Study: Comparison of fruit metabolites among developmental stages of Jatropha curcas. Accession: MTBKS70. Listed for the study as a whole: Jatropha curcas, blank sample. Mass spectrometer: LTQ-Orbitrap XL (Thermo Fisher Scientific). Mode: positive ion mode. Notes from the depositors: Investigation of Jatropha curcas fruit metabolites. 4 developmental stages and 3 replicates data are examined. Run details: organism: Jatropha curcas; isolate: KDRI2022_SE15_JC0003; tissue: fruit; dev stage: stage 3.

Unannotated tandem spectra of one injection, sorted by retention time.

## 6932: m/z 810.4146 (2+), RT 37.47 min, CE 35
1165.436,182 / 1164.409,271 / 801.767,460 / 788.594,192 / 787.794,132 / 736.989,1000 / 736.352,914 / 681.097,173 / 680.057,788 / 666.043,184

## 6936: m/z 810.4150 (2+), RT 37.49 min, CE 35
1165.517,215 / 1164.470,344 / 802.015,192 / 737.556,324 / 736.916,780 / 736.279,1000 / 722.647,188 / 680.527,543 / 679.813,482 / 666.241,236

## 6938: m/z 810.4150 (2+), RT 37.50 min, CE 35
1221.519,108 / 1165.423,182 / 1164.428,250 / 1065.422,108 / 801.920,439 / 788.091,218 / 737.115,1000 / 736.323,760 / 680.915,109 / 680.052,688

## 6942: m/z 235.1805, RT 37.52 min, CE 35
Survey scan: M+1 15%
87.065,54 / 86.039,1000

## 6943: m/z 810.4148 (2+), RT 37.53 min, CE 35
1165.531,111 / 1164.446,174 / 801.785,257 / 788.682,120 / 737.572,161 / 736.604,1000 / 722.700,126 / 681.039,98 / 680.024,475 / 666.082,118

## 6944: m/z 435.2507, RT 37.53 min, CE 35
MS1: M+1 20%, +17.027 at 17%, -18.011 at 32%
417.036,1000 / 416.419,137 / 337.372,769 / 263.322,258 / 173.107,37 / 169.085,50 / 155.061,21

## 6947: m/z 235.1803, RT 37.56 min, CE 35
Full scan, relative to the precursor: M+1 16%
87.061,59 / 86.026,1000

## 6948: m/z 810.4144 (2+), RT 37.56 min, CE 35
1165.509,114 / 1164.447,190 / 802.100,241 / 788.517,113 / 737.530,239 / 736.540,1000 / 722.632,137 / 681.046,107 / 680.052,447 / 666.098,133

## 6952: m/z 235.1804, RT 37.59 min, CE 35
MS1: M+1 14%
87.067,62 / 86.041,1000

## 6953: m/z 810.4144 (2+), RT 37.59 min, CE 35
1165.489,169 / 1164.437,304 / 802.000,428 / 788.048,279 / 737.043,836 / 736.392,1000 / 723.139,118 / 722.410,137 / 680.085,828 / 666.061,163

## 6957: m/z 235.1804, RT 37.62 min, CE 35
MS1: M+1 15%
87.050,63 / 86.034,1000

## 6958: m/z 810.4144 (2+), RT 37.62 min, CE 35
1164.585,203 / 1065.412,83 / 802.562,91 / 801.794,241 / 788.116,132 / 737.456,216 / 736.553,1000 / 722.712,81 / 681.017,138 / 680.074,488

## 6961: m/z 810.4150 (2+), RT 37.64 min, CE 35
1165.436,189 / 1164.444,302 / 1065.502,147 / 801.770,202 / 788.017,235 / 736.991,1000 / 736.299,919 / 722.570,221 / 680.101,773 / 666.573,153

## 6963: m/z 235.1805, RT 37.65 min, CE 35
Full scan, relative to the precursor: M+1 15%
87.027,61 / 86.063,1000

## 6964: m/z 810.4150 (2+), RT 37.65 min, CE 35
1165.484,93 / 1164.448,173 / 802.055,247 / 787.890,97 / 737.648,222 / 736.568,1000 / 722.663,94 / 681.061,116 / 680.010,429 / 666.087,108

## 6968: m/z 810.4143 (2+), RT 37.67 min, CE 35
1165.454,108 / 1164.393,187 / 801.956,126 / 788.330,186 / 737.598,173 / 736.579,1000 / 723.115,91 / 681.036,118 / 680.020,483 / 666.099,132

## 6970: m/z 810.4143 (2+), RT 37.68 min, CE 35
1165.456,180 / 1164.421,285 / 801.799,474 / 788.081,310 / 737.057,872 / 736.378,1000 / 722.624,192 / 680.508,551 / 679.797,445 / 666.613,141

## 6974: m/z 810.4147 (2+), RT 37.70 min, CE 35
1165.485,178 / 1164.464,311 / 1065.451,126 / 802.014,189 / 788.057,265 / 737.074,1000 / 736.303,868 / 723.111,124 / 681.127,138 / 680.082,856

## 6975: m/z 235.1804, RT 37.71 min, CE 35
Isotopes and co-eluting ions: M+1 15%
87.050,67 / 86.040,1000

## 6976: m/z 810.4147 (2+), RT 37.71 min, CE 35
1165.467,102 / 1164.459,168 / 802.051,251 / 788.539,95 / 737.629,206 / 736.592,1000 / 722.639,130 / 680.612,305 / 679.781,256 / 666.086,102

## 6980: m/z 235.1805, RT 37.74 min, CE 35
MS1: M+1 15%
87.150,58 / 86.047,1000

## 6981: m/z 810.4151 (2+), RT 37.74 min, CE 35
1165.413,135 / 1164.416,197 / 802.109,265 / 788.607,97 / 737.516,222 / 736.560,1000 / 722.624,121 / 680.570,243 / 679.835,313 / 666.055,115

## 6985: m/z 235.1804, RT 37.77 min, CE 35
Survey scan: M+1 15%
87.066,57 / 86.061,1000

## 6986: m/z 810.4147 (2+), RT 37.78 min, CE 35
1165.411,117 / 1164.364,161 / 802.134,287 / 788.441,108 / 787.731,70 / 737.506,242 / 736.549,1000 / 722.611,90 / 680.466,295 / 679.759,227

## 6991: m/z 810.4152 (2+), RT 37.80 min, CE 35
1165.441,174 / 1164.392,275 / 801.742,247 / 788.446,177 / 787.833,152 / 737.077,870 / 736.380,1000 / 722.566,182 / 680.623,485 / 679.782,415

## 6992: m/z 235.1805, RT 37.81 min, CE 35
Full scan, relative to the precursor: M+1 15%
87.054,60 / 86.025,1000

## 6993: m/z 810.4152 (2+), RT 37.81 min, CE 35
1165.485,205 / 1164.466,134 / 802.254,447 / 788.542,136 / 737.641,269 / 736.762,1000 / 722.784,107 / 680.481,428 / 679.777,158 / 666.174,146

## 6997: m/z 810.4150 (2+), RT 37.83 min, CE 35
1221.491,126 / 1165.439,152 / 1164.477,266 / 801.807,214 / 787.882,134 / 737.030,744 / 736.351,1000 / 722.578,205 / 680.644,440 / 679.882,455

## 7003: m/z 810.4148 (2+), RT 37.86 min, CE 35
1164.485,281 / 802.014,192 / 788.571,163 / 787.851,157 / 737.060,920 / 736.384,1000 / 723.102,166 / 680.509,505 / 679.786,451 / 666.109,226

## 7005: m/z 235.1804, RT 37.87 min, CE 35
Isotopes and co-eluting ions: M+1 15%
166.051,68 / 87.090,541 / 86.074,1000
